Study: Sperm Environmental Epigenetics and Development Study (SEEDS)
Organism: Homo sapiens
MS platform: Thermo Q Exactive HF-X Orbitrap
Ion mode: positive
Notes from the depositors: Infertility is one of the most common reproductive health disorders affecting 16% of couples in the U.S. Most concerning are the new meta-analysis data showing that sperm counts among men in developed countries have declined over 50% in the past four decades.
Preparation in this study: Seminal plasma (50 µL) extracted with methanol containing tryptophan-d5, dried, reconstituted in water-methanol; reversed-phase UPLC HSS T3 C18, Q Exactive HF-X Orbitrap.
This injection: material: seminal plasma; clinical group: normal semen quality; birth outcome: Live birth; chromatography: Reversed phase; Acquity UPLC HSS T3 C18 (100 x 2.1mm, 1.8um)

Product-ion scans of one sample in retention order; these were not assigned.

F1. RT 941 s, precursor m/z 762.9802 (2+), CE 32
Mass I
105.1104 35.0
146.9827 21.0
184.0737 100.0
313.2755 22.7
439.9138 79.2
440.9150 40.8
459.2483 87.0
460.2543 32.4
478.3301 62.6
479.3402 14.0
496.3434 39.8
515.3139 82.3
515.8154 28.5
518.3235 88.2
519.3240 29.3
577.5304 18.3
598.9045 53.7
599.8784 52.6
600.8912 27.7
926.5126 29.0
1421.8226 37.9
1422.8285 15.3

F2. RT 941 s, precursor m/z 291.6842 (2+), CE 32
Mass I
57.0703 37.5
71.0857 31.0
81.0701 15.4
85.1012 21.8
95.0857 30.1
104.1070 32.3
109.1014 17.2
140.5434 24.8
149.5488 54.9
156.0199 25.3
156.5196 25.8
184.0727 18.2
237.9929 22.6
240.0992 20.2
252.9550 21.6
256.0031 100.0
266.6287 29.5
268.6632 22.8
275.1368 17.8
275.6329 44.4
312.0298 62.0
330.0396 47.8

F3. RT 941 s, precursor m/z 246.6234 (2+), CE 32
Mass I
100.1131 6.0
121.1007 5.4
136.9311 52.7
154.9418 32.8
157.0872 11.3
171.0060 6.6
172.9502 9.9
183.9129 12.9
192.9562 22.9
199.9462 5.4
201.0170 18.7
203.0320 12.4
210.9669 31.0
213.9544 17.2
215.0323 8.7
215.0874 6.8
219.0275 23.7
228.9791 12.7
233.0440 26.9
431.1900 21.8
449.1977 100.0
450.1998 15.3

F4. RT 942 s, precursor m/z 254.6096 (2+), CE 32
Mass I
57.0704 20.6
69.0702 10.0
71.0859 17.2
81.0702 16.3
83.0858 13.0
84.9600 19.5
95.0861 22.1
109.1010 12.1
139.0745 12.3
173.1329 12.2
194.9972 13.8
195.9467 21.6
208.9785 12.7
212.9591 19.1
213.0075 20.6
213.9566 100.0
222.9963 16.5
226.9439 20.8
227.0258 14.2
241.0395 17.4
269.9830 33.2
451.2319 12.4

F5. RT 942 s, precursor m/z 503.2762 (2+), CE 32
Mass I
86.0964 14.9
104.1071 92.6
120.9662 18.4
125.0007 7.1
164.0088 22.0
184.0736 100.0
213.9499 21.3
215.9568 29.3
269.9772 15.1
271.9828 72.7
272.9857 8.4
313.2745 15.5
340.2916 19.5
460.2531 23.4
478.3295 21.9
479.3369 8.5
496.3409 55.0
497.3459 16.8
508.2106 7.5
509.2172 7.7
510.2130 44.6
511.2108 13.5

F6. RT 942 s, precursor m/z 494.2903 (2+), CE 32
Mass I
86.0964 9.0
104.1071 100.0
136.9309 18.9
154.9414 10.1
184.0735 56.6
192.9575 12.0
210.9660 13.0
313.2723 11.2
339.2888 7.4
344.6481 9.1
431.1860 17.7
449.1973 79.5
450.1968 10.4
451.2024 5.6
463.7632 51.5
464.2650 21.3
472.7690 56.9
473.2681 21.8
478.3293 23.3
492.2356 5.1
496.3401 32.6
823.4141 5.3

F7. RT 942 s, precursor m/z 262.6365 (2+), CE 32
Mass I
136.9312 30.1
154.9417 19.2
172.9531 6.9
192.9572 14.5
210.9676 19.1
228.9784 7.3
246.6240 5.4
431.1867 20.7
432.1862 4.1
449.1975 100.0
450.2000 16.0
463.2096 6.6

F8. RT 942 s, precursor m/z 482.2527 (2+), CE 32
Mass I
69.0702 5.9
71.0861 6.2
81.0702 5.8
83.0860 7.6
95.0850 9.4
97.1017 5.5
213.9463 17.4
215.9567 27.8
269.9778 10.7
271.9826 69.0
272.9840 6.3
306.9068 6.7
313.2738 55.6
314.2775 12.0
339.2897 30.1
340.2928 74.3
341.2957 100.0
436.2843 5.6
450.2022 11.5
467.9205 7.6
510.2127 33.2
511.2173 8.7

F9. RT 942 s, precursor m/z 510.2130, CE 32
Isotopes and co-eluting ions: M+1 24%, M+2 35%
Mass I
184.0736 10.6
185.9465 6.7
213.9410 27.8
215.9568 45.7
228.9409 10.5
253.9721 4.2
269.9679 10.7
271.9830 100.0
510.2106 16.1

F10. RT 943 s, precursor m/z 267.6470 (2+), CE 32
Mass I
57.0703 22.9
67.0545 14.1
69.0701 19.3
71.0856 15.0
81.0702 19.6
83.0857 18.3
95.0857 25.1
97.1013 14.1
109.1014 18.4
121.1020 14.6
129.5244 16.9
148.5320 64.9
157.5379 46.6
184.0740 17.7
195.9454 36.5
212.9598 18.6
213.9563 100.0
226.9422 25.6
258.6401 14.9
267.6495 30.1
269.9840 36.9
473.1767 17.9

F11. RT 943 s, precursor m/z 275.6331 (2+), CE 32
Mass I
57.0701 42.4
71.0853 42.7
85.1011 26.0
89.0598 63.6
95.0852 19.3
107.0706 62.5
136.9317 23.7
149.5486 17.4
202.8746 18.2
204.8762 14.7
210.9683 21.3
215.9388 15.2
216.9383 16.0
217.9343 24.3
218.9523 18.2
219.9513 36.0
220.8801 25.4
222.8835 21.8
256.0044 36.6
457.2083 31.4
475.2165 100.0
476.2218 20.6

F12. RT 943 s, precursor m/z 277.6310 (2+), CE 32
Mass I
57.0702 10.0
71.0854 6.7
72.9369 28.7
84.9381 9.4
137.1302 7.0
179.1073 9.9
190.8732 19.2
191.8787 14.9
205.9859 10.5
206.8698 11.9
207.8757 8.3
208.8836 51.3
209.8899 7.6
218.8687 7.8
221.9513 8.9
222.8978 7.9
225.8865 7.8
230.9193 11.9
235.1693 100.0
236.1719 9.2
236.8839 7.0
248.9294 6.9

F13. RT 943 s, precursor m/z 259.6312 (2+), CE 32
Mass I
136.9313 39.0
154.9419 30.3
172.9533 9.7
175.1114 22.4
185.0293 10.0
185.9279 10.2
192.9568 21.1
203.9393 9.4
210.9676 27.9
213.9596 11.4
215.0398 45.4
219.8730 14.4
226.9397 10.3
228.9781 11.7
231.9694 8.6
245.0505 57.8
321.2105 20.2
339.2213 11.5
457.2025 42.9
458.2062 7.9
475.2137 100.0
476.2162 19.8

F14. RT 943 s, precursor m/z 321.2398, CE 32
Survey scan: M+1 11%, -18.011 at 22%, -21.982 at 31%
Mass I
84.9376 2.5
188.8770 3.0
204.8714 6.2
206.8899 4.5
216.1556 2.7
220.8733 4.3
222.8822 9.3
288.9241 2.5
289.1797 3.3
302.8169 3.0
306.9417 6.3
321.2446 100.0

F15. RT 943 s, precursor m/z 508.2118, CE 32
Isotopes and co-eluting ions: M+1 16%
Mass I
104.1072 12.3
184.0738 4.9
195.9457 24.0
211.9391 4.3
213.9563 100.0
226.9400 9.6
251.9728 6.6
269.9828 62.9
339.2884 13.7
340.2882 5.1
508.2116 18.1

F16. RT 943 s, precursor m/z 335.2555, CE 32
Mass I
99.0804 1.9
100.9342 1.7
200.8820 2.3
216.8725 2.6
299.1995 1.6
303.1413 3.5
306.9835 1.5
317.2168 1.9
320.9282 2.2
335.2552 100.0

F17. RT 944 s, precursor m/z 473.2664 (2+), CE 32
Mass I
80.9479 38.3
208.9300 81.0
226.9399 100.0
297.0210 36.5
417.1473 51.8
459.2276 42.8
471.1620 81.0
491.1843 82.2
753.5928 34.7

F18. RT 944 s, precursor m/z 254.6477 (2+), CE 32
Mass I
69.0700 20.0
80.9480 90.1
84.9599 100.0
95.0854 21.6
98.9836 21.7
139.0748 26.7
164.9908 17.4
173.1334 21.8
194.9998 39.7
198.1206 30.1
208.9777 47.3
213.0094 51.9
213.9530 37.2
215.9416 18.0
222.9942 95.9
227.0249 25.6
231.0180 17.7
240.9429 29.1
241.0027 58.6
241.0431 43.2
257.0324 26.9
302.7640 18.9

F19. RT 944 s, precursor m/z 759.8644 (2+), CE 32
Mass I
291.8057 6.9
303.8044 4.9
307.8013 4.5
397.9066 5.6
405.8741 11.6
423.8809 5.2
435.9220 10.7
437.9214 4.8
439.9152 22.5
440.9228 4.6
453.9286 11.1
538.8745 5.7
584.9033 6.7
596.8990 16.1
597.9010 9.3
598.8911 100.0
599.8922 32.1
600.8898 6.6
757.8657 17.3
918.8345 4.5
920.8412 11.6
921.8240 4.4

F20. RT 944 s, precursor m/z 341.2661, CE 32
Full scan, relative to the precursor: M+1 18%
Mass I
341.0703 0.5
341.2663 100.0
341.4214 0.6

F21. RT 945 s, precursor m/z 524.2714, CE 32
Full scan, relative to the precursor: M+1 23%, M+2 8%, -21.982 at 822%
Mass I
80.9477 4.6
124.9377 34.8
142.9490 10.7
167.9795 42.7
184.0744 16.2
185.0777 4.9
185.9902 18.7
203.9510 2.2
216.9860 2.1
221.9643 5.4
247.9797 3.0
339.2831 2.6
373.8127 2.5
463.2179 20.5
481.2290 8.4
524.2713 100.0

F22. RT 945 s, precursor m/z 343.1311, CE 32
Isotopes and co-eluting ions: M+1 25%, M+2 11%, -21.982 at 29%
Mass I
80.9479 1.2
157.0132 1.5
240.2321 2.8
276.9503 1.1
283.2607 1.2
294.9597 1.2
343.1301 100.0

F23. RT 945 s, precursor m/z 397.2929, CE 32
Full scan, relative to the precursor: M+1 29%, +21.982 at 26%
Mass I
80.9473 100.0
126.7339 40.6
302.8225 45.1

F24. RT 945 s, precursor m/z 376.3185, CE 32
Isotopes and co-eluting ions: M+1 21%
Mass I
80.9480 1.9
157.8754 1.2
302.7947 2.9
348.4158 1.9
370.0042 1.4
376.3196 100.0

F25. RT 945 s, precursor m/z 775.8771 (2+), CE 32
Mass I
397.9048 10.5
405.8717 10.4
437.9220 9.8
439.9151 79.7
440.9176 24.5
453.9273 11.4
584.9047 26.2
585.9069 11.4
596.8973 14.8
597.8911 9.6
598.8934 100.0
599.8923 37.8
600.8904 17.7
601.8990 9.8
612.8940 13.7
613.8965 9.7
743.8829 11.5
755.8842 10.9
757.8572 35.1
758.8602 21.4
761.8683 13.3
920.8355 13.8

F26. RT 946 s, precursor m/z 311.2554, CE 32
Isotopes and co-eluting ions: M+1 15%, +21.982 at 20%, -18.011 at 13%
Mass I
67.0542 1.6
80.9478 3.6
81.0698 1.8
91.0563 2.4
97.1003 1.9
107.0521 2.2
109.1018 1.9
159.1225 2.2
225.0431 5.1
241.0386 2.6
279.2307 3.4
297.9244 1.6
302.8023 1.5
311.2508 100.0

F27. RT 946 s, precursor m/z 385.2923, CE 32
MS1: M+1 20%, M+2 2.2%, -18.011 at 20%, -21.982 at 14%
Mass I
80.9480 1.0
385.2926 100.0

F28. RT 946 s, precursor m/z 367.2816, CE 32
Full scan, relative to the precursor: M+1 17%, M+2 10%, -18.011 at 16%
Mass I
69.0691 2.9
80.0012 2.3
80.9474 6.6
81.0692 5.2
95.0849 3.9
109.1005 5.7
119.0859 2.3
133.1002 3.1
145.1026 3.1
147.1171 4.2
159.1161 6.4
197.0602 2.5
338.9302 4.5
367.2782 100.0

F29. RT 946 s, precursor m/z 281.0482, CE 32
Mass I
55.0539 28.4
57.0701 41.7
69.0699 61.4
80.9482 38.5
81.0702 75.8
82.9443 30.7
83.0858 38.2
85.0280 45.0
95.0858 100.0
97.1012 57.7
107.0863 40.0
109.1015 92.6
121.1013 43.4
149.1316 38.8
165.0897 56.8
180.8900 52.0
197.8921 49.6
208.8807 36.6
226.8947 41.3
245.2267 45.9
263.2382 79.6
281.0466 47.7

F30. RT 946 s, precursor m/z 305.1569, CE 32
Mass I
51.9404 6.7
67.9350 11.8
84.9379 3.7
102.9482 4.4
201.8658 12.0
202.8732 31.3
203.8803 11.2
216.8895 5.0
217.8613 3.4
218.8679 40.6
219.8744 14.4
220.8837 50.1
221.8859 5.3
230.8689 2.8
232.8842 2.9
234.8988 7.9
236.8779 3.0
242.9055 5.9
248.8784 2.6
276.8546 5.4
290.9629 14.3
305.1595 100.0

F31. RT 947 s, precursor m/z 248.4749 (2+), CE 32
Mass I
80.9474 37.0
95.0858 26.0
99.0439 26.1
99.0810 60.1
128.9649 24.0
146.9751 42.9
159.0648 100.0
163.0393 31.7
170.9592 31.7
174.9012 27.0
184.8844 25.7
188.9682 40.1
189.0214 31.0
202.8975 58.3
202.9855 74.4
216.0203 30.2
217.0127 42.3
220.4440 33.3
220.9066 66.7
220.9517 22.8
220.9957 35.7
227.4530 53.1

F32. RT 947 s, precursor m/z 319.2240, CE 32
Mass I
51.9405 8.6
67.9350 11.3
84.9378 13.4
102.9484 6.6
161.0122 5.7
200.8597 4.9
201.8635 14.0
202.8735 56.2
203.8767 14.8
216.8901 10.2
217.8587 4.5
218.8683 64.2
219.8725 20.6
220.8840 100.0
221.8829 11.0
230.8691 6.2
232.8846 4.7
234.8989 12.1
242.9056 4.2
304.9413 26.7
305.9419 4.8

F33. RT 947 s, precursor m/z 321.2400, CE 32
Mass I
51.0152 2.7
80.9476 7.0
204.8716 7.7
206.8887 8.4
220.8693 3.6
222.8829 9.6
289.1753 6.8
306.9414 10.6
321.2443 100.0

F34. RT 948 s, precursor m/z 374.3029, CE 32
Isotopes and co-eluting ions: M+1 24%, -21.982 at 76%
Mass I
80.9479 1.5
374.3029 100.0

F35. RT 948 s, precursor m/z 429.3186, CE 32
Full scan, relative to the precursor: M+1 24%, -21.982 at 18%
Mass I
80.9480 49.2
103.1369 17.5
169.1199 33.9
171.0055 23.2
184.0739 25.5
189.0158 34.9
259.9330 16.6
301.1416 100.0
317.1384 73.6
359.0235 19.4
413.3034 24.8

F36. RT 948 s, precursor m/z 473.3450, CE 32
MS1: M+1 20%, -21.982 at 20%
Mass I
52.5902 2.8
52.5964 1.3
80.9478 1.2
118.3265 1.2
150.0694 0.6
473.3452 100.0

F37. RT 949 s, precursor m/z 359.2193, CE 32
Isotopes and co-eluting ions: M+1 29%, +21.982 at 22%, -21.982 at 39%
Mass I
80.9482 100.0
121.0661 89.6
232.0062 53.0

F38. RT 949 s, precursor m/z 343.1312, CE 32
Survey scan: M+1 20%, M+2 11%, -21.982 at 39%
Mass I
57.0699 0.9
80.9474 0.9
143.0105 0.8
157.0127 1.1
240.2343 2.6
283.2615 1.6
294.9583 2.0
312.9707 1.0
343.1299 100.0

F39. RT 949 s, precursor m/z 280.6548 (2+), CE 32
Mass I
56.9648 5.6
69.0698 5.6
86.0964 12.0
104.1071 30.0
112.9910 18.1
120.5198 9.6
129.5249 29.8
131.0013 6.2
138.5297 5.1
148.5323 89.8
149.0320 6.9
157.5376 66.2
164.5453 15.6
184.0733 32.8
210.9687 5.8
240.0995 21.2
243.6372 6.4
271.6487 16.7
280.6550 100.0
299.0624 6.6
321.2099 18.7
339.2205 11.0

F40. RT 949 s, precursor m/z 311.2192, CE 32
Mass I
55.0549 28.0
57.0697 40.7
69.0702 32.2
72.9366 27.9
80.9481 27.7
81.0698 37.5
83.0857 34.2
95.0854 39.2
104.1065 41.2
109.1015 37.9
135.1174 52.3
153.1270 29.2
208.8860 32.0
225.0424 100.0
236.8775 28.0
251.9580 28.4
252.9582 46.3
279.2307 64.0

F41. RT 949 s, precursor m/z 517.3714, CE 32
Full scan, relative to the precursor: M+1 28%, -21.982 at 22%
Mass I
80.9476 2.8
86.0956 2.1
104.1072 7.5
402.0934 2.0
459.2487 4.2
517.3724 100.0

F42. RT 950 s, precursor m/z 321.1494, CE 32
Mass I
95.0854 47.0
188.8770 27.4
204.8731 87.0
206.8871 52.3
220.8679 56.1
222.8823 100.0
289.1799 44.7
306.9426 75.4
319.1711 30.7

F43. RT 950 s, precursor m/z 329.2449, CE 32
Mass I
80.9481 5.7
82.9450 4.3
84.9384 2.8
98.9842 65.0
144.9958 3.1
174.9923 11.4
176.9902 5.3
240.1028 3.1
276.9457 2.9
282.9410 3.0
294.9590 3.9
297.0487 4.1
300.9505 3.3
302.7828 3.2
329.2469 100.0

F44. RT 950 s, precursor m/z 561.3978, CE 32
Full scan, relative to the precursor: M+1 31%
Mass I
80.9480 2.5
86.0969 3.7
104.1073 11.9
561.3988 100.0

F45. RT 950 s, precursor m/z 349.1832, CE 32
Mass I
69.0687 1.8
80.9482 1.7
139.0161 1.9
200.8791 2.9
216.8711 2.7
218.8884 2.9
272.9827 8.1
302.9517 2.7
320.9544 4.5
349.1827 100.0

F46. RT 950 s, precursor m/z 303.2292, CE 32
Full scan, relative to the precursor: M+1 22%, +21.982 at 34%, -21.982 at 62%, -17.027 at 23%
Mass I
65.9413 18.6
200.8796 48.1
216.8745 77.5
217.8861 24.3
218.8886 100.0
232.9093 21.6
256.8441 23.8
274.8571 64.2
275.8573 23.9
288.9711 36.6

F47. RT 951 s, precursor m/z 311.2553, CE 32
Mass I
71.0852 38.5
73.0466 40.2
80.9477 62.7
81.0699 78.4
86.0963 51.0
91.0561 36.7
95.0855 77.8
104.1064 95.1
107.0863 42.9
109.1011 65.6
121.1009 54.6
135.1172 44.3
146.9760 39.9
153.1279 36.5
196.9297 56.0
218.8665 68.5
225.0424 75.8
233.2270 43.4
252.9543 100.0
256.0063 47.0
279.1676 51.7
279.2312 79.2

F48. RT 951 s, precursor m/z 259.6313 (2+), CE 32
Mass I
136.9312 39.5
154.9419 22.9
172.9522 10.2
185.0293 12.4
185.9273 13.7
192.9572 17.6
197.0292 11.9
203.9389 10.5
210.9680 26.7
212.9449 10.1
213.9614 13.5
215.0406 64.2
218.8691 12.5
219.8762 16.6
228.9765 10.9
231.9694 12.6
245.0505 76.9
246.0528 11.1
321.2096 15.6
457.2032 41.9
475.2136 100.0
476.2177 21.6

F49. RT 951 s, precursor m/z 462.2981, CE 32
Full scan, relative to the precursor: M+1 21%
Mass I
83.0857 12.4
95.0844 18.4
109.1028 12.4
155.0110 100.0
233.9031 15.6
265.2535 48.1
290.2847 22.3
308.2944 66.7
339.2817 15.0
419.2506 22.4
444.2851 20.3
462.2915 90.1

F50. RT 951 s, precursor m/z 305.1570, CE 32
Mass I
51.9402 6.0
67.9349 13.0
84.9378 2.9
102.9483 2.5
201.8644 13.2
202.8734 30.1
203.8796 10.7
216.8905 5.4
217.8603 4.1
218.8680 41.8
219.8753 15.6
220.8842 54.5
220.9341 2.5
221.8839 5.1
230.8675 3.7
232.8840 2.8
234.8987 8.4
236.8790 2.6
240.1007 6.3
242.9063 7.2
290.9623 15.3
305.1584 100.0

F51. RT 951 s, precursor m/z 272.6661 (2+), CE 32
Mass I
51.9403 10.6
62.0602 7.0
67.9348 19.3
71.0855 8.2
140.5436 6.2
149.5489 15.9
185.9464 17.1
201.8637 20.3
202.8736 43.5
203.8810 12.0
212.9740 9.0
213.9413 61.5
214.9403 8.3
215.9567 100.0
216.9562 30.6
218.8675 57.9
219.8767 18.6
220.8840 82.4
228.9416 8.4
234.9003 8.7
239.9562 8.3
269.9679 7.8

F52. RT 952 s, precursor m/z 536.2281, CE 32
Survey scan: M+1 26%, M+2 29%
Mass I
167.0362 4.5
181.0517 8.1
185.9464 6.4
195.0679 7.1
209.0825 4.6
210.9291 5.0
213.9407 31.9
215.9568 53.6
228.9409 28.1
269.9691 8.9
271.9830 100.0
293.9812 4.7
294.9867 5.9
306.9833 6.3
321.0029 8.9
335.0181 7.6
349.0343 4.8
363.0502 4.4
377.0669 5.1
475.1761 50.4

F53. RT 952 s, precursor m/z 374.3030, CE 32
Mass I
85.8784 12.8
374.3050 100.0

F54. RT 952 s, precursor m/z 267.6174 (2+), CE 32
Mass I
57.0705 15.6
69.0702 12.7
71.0858 10.7
81.0704 14.1
83.0857 13.7
95.0856 25.3
97.1017 13.2
121.1019 13.6
170.9149 16.6
195.9453 33.5
208.9304 19.8
213.9563 100.0
225.9428 14.5
226.9402 41.8
269.9827 31.4
336.1837 12.5
337.1846 13.3
417.1529 25.0
472.1814 12.4
473.1751 45.0
474.1810 12.2
491.1883 20.3

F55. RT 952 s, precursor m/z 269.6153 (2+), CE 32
Mass I
57.0701 59.1
69.0701 19.8
71.0857 36.6
81.0697 21.5
83.0856 23.1
95.0857 22.0
97.1016 20.9
109.1015 17.1
121.1011 15.1
135.1167 15.8
195.9444 35.9
200.8964 20.6
210.9355 22.1
213.9566 84.0
214.9391 25.1
215.9351 27.4
216.9545 100.0
217.9526 49.0
229.9395 18.1
271.9823 42.0
272.9821 63.5
273.9780 68.6

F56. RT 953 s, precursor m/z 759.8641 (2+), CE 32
Mass I
291.8047 5.1
303.8024 4.2
307.7997 4.7
397.9059 5.6
405.8752 10.3
423.8851 5.0
435.9224 10.4
439.9152 25.7
440.9108 4.8
453.9284 11.3
538.8652 5.0
556.8845 4.6
584.9023 6.9
596.8982 14.0
597.9023 8.7
598.8909 100.0
599.8928 31.9
600.8917 8.4
612.8997 4.5
757.8660 18.2
920.8450 11.3
921.8062 4.2

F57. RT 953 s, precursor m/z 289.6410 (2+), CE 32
Mass I
57.0704 22.0
70.0653 16.6
71.0856 12.0
72.0890 6.9
72.3177 10.9
85.1011 7.6
86.0961 7.0
88.0758 51.8
89.0787 14.7
102.0912 8.5
104.1068 13.5
106.0864 100.0
107.0900 35.4
184.0735 14.8
232.1078 21.2
240.0997 36.4
271.2823 24.9
280.1391 6.7
314.0312 9.9

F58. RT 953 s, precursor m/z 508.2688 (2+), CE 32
Mass I
80.9474 6.9
95.0862 8.7
97.1012 5.6
123.0243 18.4
213.9474 5.9
215.9574 13.7
228.9418 5.3
266.1863 5.1
271.9834 31.1
308.2947 5.2
339.2921 42.3
340.2849 6.5
367.2855 100.0
473.1694 5.8
474.1746 7.8
475.1674 20.7
476.1896 14.3
491.1716 5.1
494.1769 7.8
536.2230 19.6
537.2339 8.3
744.9507 5.8

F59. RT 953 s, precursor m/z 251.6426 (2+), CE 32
Mass I
57.0700 12.6
81.0691 10.2
98.9842 79.7
99.0804 28.4
116.9847 14.2
143.0004 16.1
145.0147 11.2
149.0238 11.9
158.9940 13.0
161.0117 47.8
170.9949 11.8
173.0113 100.0
174.9921 11.9
175.0249 10.6
191.0215 11.9
195.0853 11.2
195.9126 10.4
196.9198 13.4
215.1771 12.1
217.0015 10.5
219.0161 38.0
220.0157 20.1

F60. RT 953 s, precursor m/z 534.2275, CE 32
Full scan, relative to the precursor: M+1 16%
Mass I
80.9094 4.0
80.9480 5.3
104.1074 18.1
170.9130 9.0
188.9257 7.6
195.9446 26.7
208.9303 16.9
213.9564 89.7
226.9399 33.3
251.9704 6.2
269.9818 37.3
335.1649 9.1
337.1838 15.6
370.4486 4.3
415.1369 5.8
417.1532 6.4
460.1756 5.0
471.1617 27.5
473.1755 100.0
491.1869 41.7
505.1984 7.7

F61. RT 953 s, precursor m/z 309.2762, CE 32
Mass I
57.0701 11.3
72.9372 48.0
80.9479 13.8
84.9375 11.9
90.9469 11.7
160.8356 9.2
190.8724 49.4
191.8799 19.8
204.8881 10.0
206.8689 28.1
207.8749 15.7
208.8833 100.0
209.8845 11.5
218.8661 12.0
224.8771 21.0
236.8801 13.6
252.8712 14.9
262.8940 37.6
276.9507 11.4
277.2160 9.4
280.8423 10.3
294.9573 35.6

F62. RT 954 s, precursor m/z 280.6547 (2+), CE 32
Mass I
80.9480 40.6
81.0696 28.7
83.0863 34.5
95.0850 37.4
97.1011 25.5
104.1068 30.0
109.1010 27.8
129.5247 33.1
148.5322 93.7
149.0242 53.4
149.1315 24.4
150.0274 35.0
157.5373 57.6
180.8882 32.8
184.0782 24.0
207.8733 26.2
208.8841 39.8
226.8885 39.5
238.8953 40.5
263.2381 37.8
280.6550 64.4
299.0639 100.0

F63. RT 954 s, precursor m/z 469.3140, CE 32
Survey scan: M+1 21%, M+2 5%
Mass I
80.9484 0.7
325.1943 0.5
328.2885 1.4
469.3137 100.0
